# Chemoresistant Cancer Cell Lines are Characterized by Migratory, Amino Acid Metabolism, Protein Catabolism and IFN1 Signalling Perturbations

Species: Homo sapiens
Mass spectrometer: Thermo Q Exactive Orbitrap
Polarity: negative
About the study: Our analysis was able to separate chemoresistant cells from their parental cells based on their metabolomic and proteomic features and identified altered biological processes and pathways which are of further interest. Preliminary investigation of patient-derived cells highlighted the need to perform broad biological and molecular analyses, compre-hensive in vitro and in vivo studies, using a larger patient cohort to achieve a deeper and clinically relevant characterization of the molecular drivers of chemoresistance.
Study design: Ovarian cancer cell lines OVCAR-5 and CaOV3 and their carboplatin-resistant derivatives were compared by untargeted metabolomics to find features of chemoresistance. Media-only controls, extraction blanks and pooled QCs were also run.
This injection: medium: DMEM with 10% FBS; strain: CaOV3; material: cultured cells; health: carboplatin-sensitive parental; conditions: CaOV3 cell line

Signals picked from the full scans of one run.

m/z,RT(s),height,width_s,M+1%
373.4578,819,6.8e5,17,-
312.0683,819,6.6e5,11,-
610.0935,819,6.2e5,9,-
381.1006,819,5.7e5,15,-
264.0461,820,3.3e6,15,-
492.0321,820,2.6e6,14,-
101.0241,820,2.2e6,12,-
378.0387,820,1.3e6,12,-
580.9299,820,1.3e6,23,-
619.9772,820,7.6e5,15,-
488.4408,820,6.8e5,9,-
576.0133,820,6.7e5,12,-
409.0527,820,5.9e5,15,-
479.9075,820,5.7e5,13,-
514.0131,821,2.5e6,15,17
167.0207,821,1.8e6,15,-
400.0207,821,1.2e6,15,-
182.0430,821,1.1e6,15,-
535.9950,821,9.4e5,15,-
148.9829,821,8.5e5,31,-
388.9060,821,8.4e5,26,-
236.1135,821,8.2e5,17,-
356.0568,821,8.2e5,11,-
393.4670,821,5.7e5,11,-
390.0760,822,1.1e6,18,-
334.0495,822,9.0e5,15,-
462.0215,822,7.6e5,15,-
446.4493,823,7.6e5,11,-
159.0659,823,6.4e5,16,-
154.9959,823,5.6e5,25,-
252.3879,824,2.2e6,20,47
759.1780,824,2.2e6,17,39
781.1601,824,1.5e6,18,42
404.4581,824,1.1e6,15,-
140.0714,824,5.8e5,15,-
374.0436,826,1.2e6,14,-
803.1421,826,9.8e5,16,-
226.5515,826,6.8e5,13,-
825.1231,826,5.9e5,17,-
87.0085,827,2.0e6,18,-
